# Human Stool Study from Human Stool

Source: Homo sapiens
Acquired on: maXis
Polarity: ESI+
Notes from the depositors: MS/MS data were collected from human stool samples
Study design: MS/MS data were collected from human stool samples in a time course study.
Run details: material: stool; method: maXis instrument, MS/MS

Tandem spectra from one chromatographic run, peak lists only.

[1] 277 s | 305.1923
95.086 , 793 | 98.066 , 489 | 107.079 , 461 | 108.084 , 1547 | 116.081 , 461 | 120.084 , 1594 | 121.094 , 1221 | 122.096 , 726 | 124.079 , 1594 | 125.083 , 624 | 134.098 , 631 | 138.096 , 1248 | 144.082 , 787 | 145.018 , 699 | 147.070 , 529 | 147.122 , 489 | 152.063 , 475 | 153.986 , 509 | 156.087 , 509 | 161.070 , 489 | 162.098 , 638 | 166.089 , 1954 | 167.095 , 706 | 173.145 , 543 | 180.106 , 10000 | 181.108 , 1024 | 182.066 , 550 | 182.112 , 719 | 185.086 , 570 | 186.127 , 543 | 189.110 , 502 | 202.152 , 638 | 223.029 , 475 | 245.169 , 2048 | 280.082 , 489 | 301.129 , 550

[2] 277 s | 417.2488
120.081 , 3757 | 133.092 , 2249 | 137.082 , 2159 | 144.085 , 2634 | 146.095 , 2278 | 155.048 , 2249 | 158.088 , 3699 | 159.095 , 10000 | 170.062 , 9795 | 171.074 , 2130 | 171.113 , 2101 | 177.114 , 3018 | 181.103 , 2426 | 187.089 , 4675 | 195.067 , 2988 | 200.152 , 4290 | 208.112 , 2101 | 209.007 , 3018 | 210.128 , 3137 | 217.109 , 2810 | 222.104 , 2278 | 227.155 , 3196 | 242.150 , 2396 | 252.188 , 3225 | 255.157 , 4172 | 258.122 , 2515 | 272.177 , 5859 | 279.181 , 2485 | 282.025 , 2159 | 299.152 , 2159 | 314.672 , 2159 | 331.133 , 2307 | 359.109 , 2278 | 371.178 , 2219 | 375.209 , 2781 | 376.147 , 2338

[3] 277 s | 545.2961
96.086 , 3445 | 118.085 , 3237 | 120.083 , 4109 | 136.077 , 4067 | 147.088 , 3071 | 169.133 , 3113 | 183.147 , 5146 | 201.121 , 4192 | 210.131 , 3154 | 215.143 , 5063 | 217.123 , 3611 | 221.136 , 3445 | 234.177 , 3818 | 237.104 , 3196 | 241.140 , 3860 | 244.133 , 4814 | 319.755 , 3196 | 327.137 , 3071 | 331.030 , 3528 | 360.691 , 3777 | 380.137 , 3569 | 387.390 , 3694 | 390.193 , 3943 | 393.221 , 5684 | 403.147 , 3652 | 419.167 , 3113 | 421.214 , 4565 | 437.252 , 3901 | 454.223 , 4275 | 482.273 , 3611 | 501.716 , 3071 | 521.283 , 3569 | 525.330 , 3777 | 542.288 , 5728 | 543.278 , 4648 | 545.300 , 10000

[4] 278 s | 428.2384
129.112 , 1649 | 131.934 , 1075 | 133.089 , 2239 | 138.064 , 1547 | 151.040 , 1826 | 155.070 , 1296 | 159.092 , 1414 | 161.008 , 1885 | 170.067 , 1797 | 180.108 , 3210 | 183.152 , 1149 | 185.131 , 1252 | 196.086 , 2047 | 210.123 , 1075 | 213.145 , 1119 | 220.028 , 1090 | 226.114 , 1060 | 229.081 , 1443 | 232.114 , 1458 | 245.137 , 1193 | 253.101 , 1576 | 256.136 , 1119 | 258.173 , 1384 | 267.112 , 1119 | 292.155 , 1119 | 303.132 , 1503 | 303.172 , 1208 | 369.168 , 1075 | 393.698 , 1163 | 398.085 , 1075 | 406.749 , 1443 | 425.242 , 1649 | 425.727 , 1709 | 426.223 , 1738 | 426.305 , 1237 | 428.240 , 10000

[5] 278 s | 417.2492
96.084 , 1837 | 130.070 , 4724 | 133.089 , 2520 | 143.123 , 2678 | 144.080 , 2783 | 155.154 , 1864 | 159.093 , 10000 | 160.078 , 2913 | 170.067 , 2729 | 171.063 , 3596 | 177.119 , 3701 | 179.038 , 1942 | 180.100 , 2494 | 183.165 , 1837 | 187.094 , 2467 | 187.130 , 2205 | 209.133 , 1995 | 229.085 , 2362 | 229.156 , 3228 | 233.187 , 1864 | 242.116 , 2047 | 243.042 , 1890 | 244.136 , 1969 | 247.056 , 1942 | 249.165 , 2703 | 257.139 , 2231 | 261.132 , 3044 | 266.132 , 1995 | 273.179 , 2808 | 283.095 , 3149 | 292.165 , 2021 | 300.048 , 2415 | 301.111 , 1969 | 315.118 , 2231 | 331.173 , 3254 | 400.086 , 1890

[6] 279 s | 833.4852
141.060 , 1185 | 152.055 , 1418 | 169.048 , 1149 | 175.110 , 1095 | 191.094 , 1777 | 213.119 , 1095 | 215.141 , 1293 | 244.118 , 1113 | 244.143 , 1131 | 251.141 , 1346 | 263.108 , 1239 | 285.101 , 1131 | 294.153 , 1293 | 315.239 , 1365 | 318.182 , 1167 | 327.205 , 1221 | 336.657 , 1149 | 376.185 , 1167 | 455.180 , 2227 | 458.264 , 1580 | 466.544 , 1113 | 489.480 , 1095 | 527.502 , 1149 | 557.561 , 1131 | 577.081 , 1257 | 609.405 , 1239 | 611.689 , 1149 | 613.761 , 1293 | 697.330 , 2010 | 822.534 , 1328 | 827.976 , 1149 | 829.364 , 1598 | 829.418 , 1454 | 830.379 , 2388 | 830.487 , 1257 | 833.486 , 10000

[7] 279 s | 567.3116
103.081 , 790 | 108.081 , 892 | 116.943 , 831 | 123.043 , 973 | 137.086 , 1145 | 159.097 , 1024 | 171.118 , 709 | 173.083 , 831 | 174.080 , 881 | 177.058 , 1053 | 195.070 , 841 | 210.112 , 1013 | 217.113 , 1388 | 221.135 , 841 | 229.157 , 1266 | 239.156 , 1307 | 247.100 , 841 | 251.091 , 720 | 261.137 , 922 | 263.145 , 942 | 264.186 , 729 | 286.091 , 720 | 297.184 , 851 | 349.192 , 760 | 375.294 , 709 | 393.217 , 1428 | 408.093 , 770 | 410.993 , 740 | 415.197 , 942 | 433.224 , 851 | 455.073 , 709 | 563.297 , 861 | 564.292 , 952 | 564.797 , 2351 | 565.296 , 821 | 567.307 , 10000

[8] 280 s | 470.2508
111.047 , 608 | 120.085 , 735 | 131.089 , 600 | 150.093 , 583 | 155.092 , 608 | 167.081 , 693 | 173.128 , 608 | 195.129 , 634 | 196.110 , 1140 | 197.145 , 600 | 198.204 , 591 | 199.100 , 667 | 205.088 , 574 | 211.076 , 709 | 228.106 , 634 | 229.146 , 836 | 247.086 , 718 | 298.031 , 1081 | 314.129 , 786 | 344.094 , 651 | 345.115 , 591 | 347.172 , 1089 | 352.907 , 591 | 376.219 , 600 | 391.142 , 591 | 391.202 , 1504 | 415.192 , 659 | 419.238 , 591 | 439.209 , 591 | 445.226 , 600 | 445.738 , 591 | 464.251 , 659 | 467.250 , 904 | 467.748 , 642 | 468.226 , 642 | 470.251 , 10000

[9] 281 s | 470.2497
99.051 , 519 | 110.076 , 690 | 133.075 , 586 | 136.078 , 534 | 152.153 , 519 | 160.120 , 615 | 185.115 , 563 | 197.078 , 511 | 211.069 , 660 | 217.121 , 764 | 220.146 , 519 | 226.099 , 526 | 229.151 , 734 | 231.154 , 519 | 265.140 , 630 | 270.315 , 645 | 277.072 , 586 | 297.207 , 526 | 305.172 , 608 | 309.184 , 593 | 310.104 , 578 | 331.193 , 667 | 331.777 , 601 | 332.171 , 556 | 344.181 , 815 | 346.173 , 1298 | 347.169 , 549 | 370.110 , 571 | 393.138 , 571 | 463.248 , 1082 | 467.243 , 1549 | 468.190 , 719 | 468.235 , 526 | 470.249 , 10000

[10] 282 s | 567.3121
91.053 , 1227 | 117.061 , 1182 | 120.086 , 1182 | 140.176 , 1197 | 159.094 , 1666 | 166.081 , 1106 | 180.106 , 1531 | 195.129 , 1333 | 228.135 , 1121 | 229.154 , 1197 | 230.164 , 1697 | 241.183 , 1091 | 247.112 , 1409 | 255.074 , 1121 | 277.155 , 1197 | 287.150 , 1364 | 295.137 , 1364 | 305.090 , 1106 | 308.035 , 1061 | 320.085 , 1197 | 321.133 , 1076 | 359.254 , 1273 | 363.186 , 1166 | 373.037 , 1257 | 393.215 , 2257 | 420.086 , 1288 | 437.258 , 1106 | 441.718 , 1394 | 450.210 , 1273 | 504.269 , 1227 | 511.293 , 1909 | 533.774 , 1106 | 564.301 , 2333 | 564.808 , 2152 | 565.306 , 1591 | 567.306 , 10000

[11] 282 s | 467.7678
107.046 , 4700 | 110.072 , 4480 | 112.093 , 4263 | 120.081 , 7212 | 129.105 , 5518 | 130.069 , 4043 | 133.094 , 4099 | 151.042 , 6338 | 156.079 , 5303 | 161.062 , 6885 | 173.092 , 8359 | 181.046 , 5957 | 185.104 , 4153 | 213.061 , 5410 | 229.155 , 4536 | 233.071 , 5464 | 238.127 , 4153 | 251.156 , 5518 | 256.094 , 4043 | 265.166 , 4863 | 304.147 , 4099 | 305.164 , 4480 | 308.188 , 4043 | 330.005 , 4153 | 346.172 , 10000 | 347.173 , 6177 | 365.154 , 5576 | 381.151 , 4973 | 384.110 , 4973 | 393.221 , 5303 | 395.135 , 4863 | 413.738 , 4043 | 434.222 , 4810 | 435.231 , 5083 | 466.182 , 4810 | 466.263 , 4700

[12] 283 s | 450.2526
120.085 , 795 | 130.068 , 1088 | 133.091 , 1600 | 144.081 , 732 | 146.059 , 910 | 156.084 , 795 | 166.093 , 1140 | 167.112 , 764 | 177.117 , 1088 | 183.085 , 806 | 188.073 , 931 | 211.061 , 900 | 220.166 , 764 | 239.142 , 795 | 247.009 , 826 | 251.078 , 1025 | 257.082 , 774 | 272.011 , 847 | 273.060 , 753 | 277.076 , 784 | 277.098 , 1171 | 290.077 , 868 | 290.137 , 858 | 295.206 , 795 | 310.223 , 900 | 313.217 , 1046 | 341.244 , 743 | 359.250 , 1978 | 376.104 , 795 | 381.159 , 1182 | 430.173 , 1025 | 447.248 , 1046 | 447.743 , 1255 | 448.241 , 1454 | 448.749 , 795 | 450.253 , 10000

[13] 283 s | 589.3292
95.053 , 541 | 111.050 , 638 | 120.084 , 611 | 133.089 , 1589 | 155.072 , 694 | 159.095 , 604 | 177.115 , 1256 | 186.134 , 986 | 200.144 , 597 | 217.121 , 964 | 228.011 , 527 | 229.204 , 625 | 242.104 , 548 | 243.125 , 923 | 246.092 , 652 | 251.086 , 638 | 263.139 , 923 | 299.069 , 604 | 307.101 , 569 | 345.185 , 625 | 349.191 , 611 | 356.224 , 750 | 372.176 , 812 | 375.314 , 548 | 433.213 , 667 | 437.242 , 645 | 445.772 , 548 | 453.130 , 548 | 453.685 , 527 | 481.273 , 583 | 517.256 , 673 | 586.317 , 1409 | 586.809 , 2964 | 587.225 , 576 | 587.325 , 1409 | 589.324 , 10000

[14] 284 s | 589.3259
142.056 , 743 | 149.058 , 856 | 166.057 , 836 | 176.101 , 1146 | 177.114 , 1538 | 201.030 , 784 | 215.139 , 939 | 217.112 , 1652 | 229.167 , 1300 | 263.147 , 1476 | 263.196 , 753 | 290.101 , 826 | 290.141 , 826 | 305.151 , 929 | 326.096 , 784 | 333.148 , 815 | 334.179 , 1053 | 336.064 , 991 | 343.060 , 856 | 378.158 , 1177 | 385.128 , 795 | 393.227 , 1249 | 396.105 , 753 | 400.751 , 753 | 433.743 , 753 | 437.250 , 1372 | 522.268 , 1073 | 525.308 , 1569 | 542.195 , 815 | 564.285 , 1053 | 564.320 , 1053 | 586.323 , 3611 | 586.821 , 3447 | 587.321 , 1703 | 587.819 , 856 | 589.327 , 10000

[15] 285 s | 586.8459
133.088 , 9775 | 144.082 , 3978 | 155.074 , 6935 | 157.082 , 5571 | 169.107 , 4375 | 175.098 , 5571 | 177.113 , 6593 | 199.184 , 5117 | 217.107 , 8127 | 229.117 , 4433 | 229.158 , 4887 | 233.072 , 4946 | 234.081 , 4037 | 234.139 , 4037 | 239.154 , 4149 | 243.124 , 4091 | 261.152 , 5967 | 263.150 , 10000 | 276.151 , 5684 | 277.101 , 5455 | 291.165 , 6535 | 303.118 , 5342 | 307.189 , 4716 | 313.238 , 4037 | 331.185 , 9207 | 334.030 , 3922 | 349.195 , 5171 | 393.216 , 9037 | 446.529 , 4375 | 481.270 , 7106 | 484.756 , 4207 | 509.202 , 4946 | 525.305 , 5513 | 542.298 , 4320 | 571.395 , 3978 | 572.488 , 3978

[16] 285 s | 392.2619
96.051 , 652 | 120.085 , 10000 | 157.103 , 691 | 172.078 , 921 | 179.989 , 662 | 180.105 , 921 | 190.054 , 672 | 196.189 , 672 | 199.186 , 2015 | 214.063 , 825 | 215.151 , 681 | 219.133 , 979 | 220.159 , 710 | 221.133 , 710 | 229.072 , 729 | 233.100 , 681 | 233.168 , 5737 | 234.170 , 1295 | 236.132 , 1305 | 245.002 , 662 | 253.090 , 662 | 257.147 , 998 | 271.975 , 662 | 275.923 , 778 | 294.004 , 662 | 299.135 , 662 | 309.176 , 701 | 310.150 , 768 | 311.194 , 691 | 324.157 , 1123 | 342.164 , 662 | 347.200 , 825 | 348.157 , 662 | 349.202 , 778 | 362.147 , 758 | 377.227 , 691

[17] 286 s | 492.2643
109.077 , 644 | 120.083 , 1063 | 123.097 , 644 | 130.067 , 666 | 136.081 , 629 | 159.087 , 756 | 166.094 , 861 | 173.130 , 576 | 174.093 , 869 | 187.148 , 1685 | 191.112 , 741 | 195.104 , 764 | 199.093 , 681 | 201.107 , 793 | 210.135 , 704 | 219.076 , 688 | 229.157 , 1168 | 241.140 , 562 | 242.099 , 621 | 245.130 , 591 | 264.142 , 906 | 297.120 , 562 | 297.168 , 562 | 307.206 , 869 | 317.087 , 569 | 349.190 , 1071 | 375.190 , 569 | 376.205 , 636 | 404.236 , 599 | 409.187 , 778 | 437.251 , 920 | 474.210 , 562 | 477.310 , 569 | 489.754 , 681 | 490.259 , 1737 | 492.264 , 10000

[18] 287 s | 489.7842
116.074 , 3225 | 120.084 , 8208 | 129.106 , 3611 | 133.090 , 5879 | 134.096 , 2209 | 136.056 , 2179 | 155.102 , 2686 | 158.105 , 2358 | 177.117 , 3193 | 181.114 , 2119 | 183.151 , 2896 | 188.127 , 2150 | 201.135 , 2239 | 229.158 , 10000 | 235.107 , 2150 | 238.091 , 2209 | 263.146 , 5552 | 264.119 , 2328 | 277.106 , 3792 | 304.182 , 2627 | 313.215 , 2717 | 331.218 , 4268 | 335.175 , 2448 | 339.220 , 2179 | 341.277 , 2179 | 342.151 , 3105 | 352.210 , 2150 | 359.069 , 2388 | 366.247 , 2299 | 375.249 , 2150 | 393.230 , 2986 | 407.149 , 2268 | 433.296 , 2239 | 437.251 , 2598 | 447.176 , 2478 | 456.291 , 2150

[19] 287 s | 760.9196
102.930 , 1738 | 168.052 , 1788 | 172.109 , 1688 | 173.133 , 1663 | 177.062 , 2520 | 200.147 , 2418 | 201.128 , 10000 | 215.068 , 1688 | 219.140 , 4836 | 229.124 , 2896 | 257.132 , 2544 | 261.164 , 1814 | 271.110 , 1890 | 271.209 , 1713 | 272.117 , 1688 | 314.259 , 1663 | 318.843 , 1763 | 328.167 , 2720 | 371.294 , 1713 | 387.680 , 1688 | 408.074 , 1763 | 411.204 , 2167 | 423.652 , 1763 | 427.188 , 3552 | 497.274 , 1738 | 514.729 , 1914 | 556.362 , 1965 | 563.161 , 1914 | 571.656 , 1940 | 616.347 , 2115 | 653.292 , 1864 | 655.698 , 1688 | 694.392 , 1788 | 716.424 , 2317 | 720.338 , 2141 | 758.260 , 1965

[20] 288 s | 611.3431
120.083 , 556 | 133.089 , 1011 | 149.070 , 367 | 155.075 , 556 | 161.071 , 353 | 173.078 , 433 | 185.131 , 336 | 186.091 , 397 | 217.105 , 751 | 243.125 , 751 | 257.156 , 340 | 305.159 , 459 | 329.220 , 424 | 343.173 , 676 | 344.179 , 1020 | 345.185 , 799 | 349.191 , 415 | 360.178 , 371 | 361.259 , 353 | 393.214 , 680 | 415.200 , 340 | 437.245 , 764 | 470.274 , 596 | 481.219 , 406 | 481.267 , 539 | 486.273 , 477 | 490.173 , 367 | 525.311 , 547 | 586.320 , 393 | 591.323 , 380 | 608.328 , 1060 | 608.827 , 1849 | 609.337 , 1510 | 609.781 , 384 | 609.832 , 640 | 611.338 , 10000

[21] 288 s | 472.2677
69.953 , 804 | 87.049 , 881 | 107.055 , 804 | 113.064 , 826 | 165.061 , 837 | 167.075 , 2108 | 168.080 , 2163 | 172.113 , 1141 | 184.117 , 881 | 195.130 , 782 | 201.096 , 881 | 210.087 , 1076 | 229.090 , 848 | 241.202 , 771 | 292.145 , 793 | 301.169 , 1000 | 336.186 , 945 | 345.188 , 1000 | 347.184 , 3174 | 349.186 , 1174 | 365.229 , 804 | 368.168 , 1119 | 368.260 , 1337 | 382.077 , 870 | 397.300 , 1011 | 403.207 , 793 | 414.255 , 1033 | 420.235 , 881 | 428.243 , 804 | 439.247 , 891 | 457.263 , 1414 | 469.273 , 2000 | 469.760 , 1500 | 470.256 , 2347 | 470.754 , 2217 | 472.266 , 10000

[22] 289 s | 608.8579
109.032 , 3929 | 133.091 , 10000 | 137.063 , 5580 | 159.097 , 4866 | 173.136 , 5311 | 199.100 , 8211 | 219.125 , 3706 | 219.155 , 4908 | 228.176 , 4551 | 233.075 , 4463 | 243.128 , 6071 | 261.139 , 4151 | 261.165 , 4017 | 287.157 , 3616 | 294.144 , 3660 | 305.165 , 5400 | 343.177 , 7723 | 344.183 , 7496 | 349.190 , 5177 | 393.217 , 8034 | 394.212 , 3794 | 419.226 , 5042 | 437.250 , 6517 | 466.257 , 4017 | 469.262 , 4908 | 479.259 , 4731 | 481.265 , 9371 | 483.288 , 3840 | 484.257 , 3660 | 486.262 , 3616 | 503.260 , 3929 | 525.310 , 4197 | 542.173 , 3929 | 545.264 , 3616 | 607.239 , 3883 | 607.319 , 3706

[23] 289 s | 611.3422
133.091 , 973 | 136.079 , 574 | 155.077 , 827 | 177.119 , 894 | 221.145 , 529 | 229.168 , 613 | 251.082 , 585 | 261.130 , 675 | 262.131 , 523 | 263.144 , 619 | 264.148 , 529 | 289.130 , 523 | 297.186 , 484 | 305.164 , 939 | 317.171 , 484 | 333.159 , 500 | 343.171 , 630 | 345.187 , 748 | 349.183 , 557 | 353.165 , 472 | 377.155 , 540 | 393.222 , 872 | 421.128 , 495 | 437.248 , 1181 | 438.250 , 602 | 441.211 , 557 | 471.285 , 742 | 481.269 , 737 | 484.696 , 512 | 486.288 , 518 | 608.332 , 1383 | 608.831 , 1952 | 609.279 , 613 | 609.341 , 1294 | 609.824 , 759 | 611.338 , 10000

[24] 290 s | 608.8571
85.945 , 4405 | 120.085 , 5348 | 131.076 , 5394 | 133.092 , 7127 | 144.085 , 3911 | 153.057 , 4108 | 155.073 , 5987 | 173.134 , 4852 | 177.111 , 4553 | 183.083 , 4504 | 195.088 , 3911 | 199.102 , 5593 | 201.129 , 6237 | 204.182 , 4008 | 259.138 , 3960 | 261.135 , 3960 | 263.150 , 4305 | 305.168 , 6534 | 331.184 , 4108 | 343.179 , 7771 | 344.184 , 4157 | 345.190 , 4898 | 349.198 , 5046 | 393.223 , 8119 | 397.258 , 4157 | 419.235 , 4108 | 437.247 , 10000 | 451.665 , 5741 | 459.500 , 4157 | 468.269 , 4801 | 469.268 , 4504 | 486.274 , 8364 | 487.271 , 4305 | 522.263 , 4701 | 586.354 , 3960 | 607.201 , 5046

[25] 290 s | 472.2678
120.083 , 1740 | 121.092 , 1460 | 124.085 , 1880 | 133.097 , 2040 | 136.083 , 1680 | 165.064 , 1940 | 167.072 , 1680 | 173.125 , 1620 | 182.093 , 2061 | 188.021 , 1460 | 200.999 , 1801 | 206.093 , 1479 | 212.166 , 2080 | 261.002 , 1600 | 267.121 , 1500 | 273.151 , 2240 | 288.170 , 2100 | 297.106 , 1880 | 299.136 , 1520 | 318.145 , 1520 | 339.400 , 1801 | 345.191 , 2639 | 347.181 , 10000 | 347.234 , 1520 | 348.189 , 3420 | 349.183 , 1940 | 368.267 , 1760 | 372.191 , 1760 | 399.168 , 1460 | 412.936 , 1700 | 414.263 , 3081 | 428.721 , 1680 | 434.274 , 1460 | 457.270 , 2040 | 469.164 , 1560 | 472.267 , 7441

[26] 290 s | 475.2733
102.069 , 1584 | 119.057 , 1626 | 128.878 , 1501 | 133.094 , 2222 | 136.084 , 2325 | 159.124 , 1543 | 161.068 , 1564 | 168.059 , 2078 | 181.100 , 1584 | 214.088 , 1852 | 215.141 , 2161 | 231.168 , 2284 | 231.192 , 2181 | 254.026 , 1584 | 267.123 , 1831 | 270.199 , 1626 | 279.076 , 1770 | 285.092 , 1564 | 293.054 , 1501 | 300.134 , 1584 | 316.162 , 1687 | 323.217 , 1522 | 347.181 , 5493 | 348.184 , 3518 | 350.304 , 1564 | 368.275 , 1954 | 369.263 , 2737 | 388.848 , 1564 | 393.144 , 1770 | 397.298 , 1831 | 414.269 , 2469 | 445.224 , 1522 | 465.293 , 1605 | 472.264 , 3601 | 473.257 , 1790 | 475.275 , 10000

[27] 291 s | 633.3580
133.089 , 1573 | 144.079 , 417 | 153.062 , 573 | 156.077 , 464 | 177.118 , 844 | 199.098 , 432 | 209.830 , 417 | 213.088 , 417 | 217.108 , 782 | 243.128 , 485 | 244.141 , 422 | 261.138 , 667 | 263.160 , 552 | 279.140 , 610 | 287.145 , 568 | 301.164 , 542 | 305.162 , 558 | 329.151 , 558 | 343.171 , 1178 | 394.222 , 474 | 402.189 , 422 | 419.184 , 589 | 437.239 , 583 | 463.265 , 657 | 481.267 , 1152 | 484.227 , 516 | 593.331 , 427 | 603.548 , 432 | 608.330 , 662 | 608.829 , 490 | 609.859 , 438 | 630.343 , 2522 | 630.844 , 1511 | 631.350 , 2522 | 631.854 , 719 | 633.353 , 10000

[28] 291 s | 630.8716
99.053 , 3103 | 113.061 , 3503 | 130.076 , 2887 | 133.091 , 8413 | 151.102 , 2961 | 158.068 , 2961 | 177.114 , 4152 | 200.104 , 3032 | 217.111 , 5774 | 221.108 , 2887 | 229.165 , 2781 | 243.125 , 5523 | 246.130 , 2816 | 254.150 , 2887 | 258.165 , 3790 | 261.135 , 4223 | 287.153 , 2816 | 303.157 , 3935 | 305.164 , 3539 | 306.170 , 3142 | 349.193 , 3719 | 352.165 , 4297 | 362.711 , 3068 | 393.211 , 5380 | 409.968 , 2852 | 435.227 , 3465 | 437.245 , 10000 | 438.252 , 4513 | 459.217 , 4548 | 481.274 , 3645 | 482.278 , 4152 | 525.308 , 3394 | 546.732 , 2961 | 565.285 , 3322 | 589.252 , 3826 | 608.333 , 2997

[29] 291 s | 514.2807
83.939 , 1368 | 100.083 , 1095 | 113.115 , 1095 | 133.092 , 1066 | 158.095 , 1643 | 166.086 , 1527 | 172.071 , 1009 | 175.125 , 1023 | 181.049 , 1254 | 184.149 , 1023 | 187.151 , 1283 | 195.097 , 1081 | 229.152 , 1729 | 240.135 , 1095 | 249.166 , 1023 | 273.062 , 1643 | 301.171 , 1167 | 305.161 , 1556 | 306.221 , 1023 | 326.010 , 1398 | 335.128 , 1326 | 341.152 , 1383 | 355.067 , 1167 | 369.139 , 1095 | 370.093 , 1009 | 389.214 , 2319 | 391.105 , 1167 | 391.207 , 1296 | 413.025 , 1124 | 419.098 , 1182 | 443.066 , 1052 | 479.214 , 1110 | 498.366 , 1081 | 511.183 , 1153 | 511.758 , 1110 | 514.282 , 10000

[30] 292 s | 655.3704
120.088 , 1110 | 133.089 , 2434 | 159.100 , 721 | 167.056 , 711 | 173.099 , 1422 | 178.122 , 847 | 199.188 , 740 | 203.086 , 867 | 213.094 , 983 | 229.163 , 1266 | 231.083 , 876 | 292.200 , 740 | 306.086 , 798 | 320.168 , 916 | 331.183 , 808 | 336.250 , 759 | 341.146 , 964 | 349.186 , 828 | 350.194 , 1188 | 375.211 , 847 | 379.153 , 916 | 394.214 , 896 | 437.253 , 1412 | 445.740 , 750 | 449.116 , 828 | 451.098 , 750 | 460.652 , 711 | 481.257 , 2074 | 512.167 , 828 | 555.280 , 867 | 569.169 , 721 | 598.314 , 721 | 652.368 , 1918 | 652.863 , 1879 | 653.361 , 2191 | 655.368 , 10000

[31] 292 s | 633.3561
101.075 , 347 | 120.081 , 388 | 129.110 , 280 | 133.090 , 995 | 136.082 , 388 | 137.066 , 290 | 173.087 , 324 | 175.097 , 276 | 177.113 , 961 | 217.116 , 351 | 221.175 , 307 | 257.134 , 287 | 261.135 , 516 | 287.161 , 448 | 292.241 , 303 | 305.165 , 526 | 306.167 , 401 | 331.183 , 367 | 343.178 , 415 | 349.192 , 661 | 350.188 , 432 | 375.113 , 293 | 393.216 , 718 | 394.218 , 445 | 415.211 , 290 | 437.246 , 782 | 481.271 , 492 | 485.247 , 297 | 488.814 , 293 | 612.341 , 313 | 622.367 , 367 | 630.347 , 1659 | 630.394 , 435 | 630.847 , 1780 | 631.345 , 529 | 633.353 , 10000

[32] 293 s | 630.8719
95.055 , 2659 | 123.051 , 3621 | 131.073 , 3621 | 133.089 , 10000 | 133.123 , 2788 | 155.072 , 4968 | 155.092 , 3077 | 166.096 , 6312 | 173.079 , 5257 | 177.115 , 8077 | 217.109 , 3974 | 221.143 , 3302 | 223.092 , 2532 | 229.163 , 2916 | 243.135 , 3492 | 261.136 , 7148 | 263.143 , 2468 | 282.193 , 2468 | 283.177 , 3302 | 294.113 , 3302 | 328.204 , 3556 | 343.181 , 3974 | 349.192 , 3556 | 375.218 , 3238 | 393.219 , 5801 | 429.186 , 3238 | 433.196 , 3781 | 437.249 , 6826 | 438.257 , 4296 | 465.679 , 2500 | 507.279 , 2756 | 521.257 , 2404 | 525.299 , 3428 | 569.319 , 2884 | 628.259 , 2532

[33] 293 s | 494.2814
120.085 , 2111 | 124.996 , 878 | 143.003 , 822 | 147.012 , 956 | 177.118 , 944 | 180.115 , 867 | 194.099 , 800 | 210.121 , 845 | 212.097 , 922 | 213.065 , 845 | 227.140 , 811 | 236.114 , 911 | 242.157 , 1511 | 247.101 , 1234 | 247.163 , 811 | 283.172 , 1111 | 318.191 , 845 | 327.059 , 833 | 331.102 , 811 | 333.187 , 856 | 357.246 , 1378 | 394.322 , 911 | 395.318 , 1322 | 401.132 , 822 | 412.334 , 4099 | 413.331 , 1722 | 414.161 , 1078 | 445.245 , 922 | 455.203 , 989 | 465.267 , 822 | 478.297 , 845 | 479.306 , 1011 | 491.272 , 1478 | 491.785 , 1278 | 492.271 , 1333 | 494.280 , 10000

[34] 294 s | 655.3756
111.047 , 421 | 128.995 , 280 | 133.089 , 1542 | 136.075 , 342 | 137.062 , 568 | 155.120 , 369 | 173.084 , 335 | 177.118 , 681 | 200.144 , 280 | 217.110 , 362 | 228.153 , 434 | 229.160 , 284 | 257.134 , 376 | 276.152 , 280 | 305.161 , 301 | 326.145 , 294 | 331.185 , 335 | 349.189 , 598 | 360.229 , 297 | 393.222 , 356 | 394.226 , 294 | 419.232 , 373 | 437.244 , 690 | 481.266 , 455 | 497.235 , 318 | 517.268 , 280 | 524.946 , 294 | 525.287 , 280 | 599.336 , 284 | 609.320 , 356 | 651.730 , 318 | 652.362 , 1631 | 652.859 , 1826 | 653.358 , 1261 | 653.855 , 526 | 655.369 , 10000

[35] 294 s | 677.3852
101.071 , 520 | 113.063 , 638 | 129.099 , 474 | 133.093 , 1310 | 155.114 , 546 | 157.092 , 776 | 180.108 , 474 | 195.130 , 513 | 200.107 , 599 | 200.149 , 526 | 201.129 , 612 | 221.077 , 500 | 229.160 , 553 | 243.119 , 658 | 255.177 , 526 | 272.174 , 776 | 283.185 , 974 | 404.205 , 698 | 409.076 , 540 | 417.230 , 724 | 437.246 , 520 | 453.221 , 540 | 481.281 , 855 | 482.277 , 480 | 518.422 , 513 | 569.357 , 632 | 586.794 , 480 | 609.270 , 573 | 611.362 , 625 | 611.716 , 566 | 661.218 , 493 | 674.368 , 914 | 674.877 , 1145 | 675.361 , 888 | 675.871 , 1539 | 677.382 , 10000

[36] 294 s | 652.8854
91.046 , 2894 | 111.048 , 4443 | 133.088 , 8954 | 134.095 , 3670 | 144.081 , 3803 | 155.072 , 3199 | 166.090 , 3670 | 173.080 , 3131 | 177.058 , 4072 | 177.114 , 8113 | 215.140 , 3468 | 217.112 , 6498 | 218.094 , 3939 | 221.141 , 3670 | 243.125 , 7605 | 287.150 , 3164 | 305.163 , 5387 | 306.170 , 3199 | 320.212 , 2828 | 331.179 , 4341 | 349.193 , 10000 | 350.198 , 4208 | 375.203 , 3131 | 391.282 , 3199 | 393.216 , 4007 | 437.247 , 5755 | 475.272 , 3230 | 481.273 , 7067 | 517.271 , 2860 | 526.306 , 3366 | 609.339 , 3499 | 630.356 , 3199 | 630.835 , 3097 | 651.304 , 4545

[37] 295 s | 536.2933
126.128 , 640 | 144.081 , 1384 | 159.094 , 1074 | 177.068 , 753 | 177.105 , 649 | 187.109 , 1055 | 191.154 , 659 | 196.104 , 753 | 205.095 , 715 | 230.127 , 687 | 240.108 , 687 | 263.206 , 668 | 294.188 , 697 | 296.197 , 781 | 319.199 , 800 | 321.094 , 706 | 323.203 , 640 | 327.239 , 791 | 340.166 , 659 | 340.199 , 640 | 367.105 , 725 | 369.114 , 649 | 422.700 , 734 | 434.154 , 772 | 435.236 , 744 | 437.270 , 932 | 438.250 , 687 | 456.294 , 687 | 461.433 , 706 | 473.294 , 810 | 473.345 , 649 | 478.067 , 697 | 524.296 , 659 | 533.287 , 1666 | 533.796 , 1798 | 536.294 , 10000

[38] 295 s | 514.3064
133.089 , 10000 | 144.081 , 7174 | 146.071 , 4352 | 155.076 , 6273 | 159.095 , 6386 | 165.064 , 5426 | 166.098 , 4295 | 176.111 , 5312 | 177.116 , 6386 | 188.105 , 4239 | 199.098 , 6047 | 205.108 , 4239 | 215.142 , 5030 | 224.159 , 4691 | 226.122 , 4126 | 229.159 , 5821 | 278.111 , 4465 | 280.955 , 4239 | 303.102 , 4069 | 318.187 , 5765 | 323.184 , 5821 | 348.216 , 4069 | 356.218 , 5030 | 362.153 , 4126 | 389.230 , 6612 | 390.226 , 7347 | 391.211 , 6047 | 392.186 , 5369 | 394.324 , 5426 | 402.250 , 4804 | 409.188 , 4804 | 479.248 , 4578 | 484.270 , 4465 | 511.233 , 8191

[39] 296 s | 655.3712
113.063 , 559 | 120.084 , 330 | 133.090 , 889 | 175.099 , 292 | 177.117 , 297 | 195.126 , 365 | 199.106 , 292 | 217.110 , 362 | 218.111 , 322 | 243.122 , 514 | 259.114 , 246 | 261.137 , 533 | 263.151 , 259 | 287.150 , 505 | 301.126 , 316 | 305.162 , 627 | 306.173 , 243 | 331.190 , 424 | 349.188 , 476 | 360.211 , 292 | 373.193 , 292 | 375.215 , 489 | 391.202 , 308 | 393.221 , 827 | 437.245 , 359 | 438.245 , 403 | 479.255 , 276 | 481.276 , 533 | 525.301 , 432 | 537.311 , 254 | 631.341 , 335 | 652.363 , 1165 | 652.857 , 1538 | 653.353 , 892 | 653.867 , 416 | 655.368 , 10000

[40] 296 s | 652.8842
95.053 , 2373 | 120.083 , 1999 | 122.068 , 1475 | 127.076 , 1915 | 129.057 , 1525 | 131.074 , 1728 | 133.091 , 10000 | 166.091 , 2271 | 175.105 , 1575 | 177.119 , 2439 | 187.074 , 1508 | 200.113 , 1626 | 205.101 , 1712 | 215.154 , 1915 | 217.108 , 2643 | 243.124 , 2847 | 262.142 , 1559 | 265.170 , 2067 | 283.184 , 2102 | 287.156 , 1475 | 305.165 , 2118 | 331.180 , 1575 | 349.191 , 2051 | 350.190 , 2322 | 375.196 , 1559 | 375.219 , 1575 | 393.222 , 3067 | 394.218 , 2475 | 411.129 , 1712 | 437.246 , 5051 | 481.278 , 5373 | 482.281 , 1643 | 501.245 , 1745 | 525.303 , 1931 | 551.313 , 1626 | 630.861 , 1491
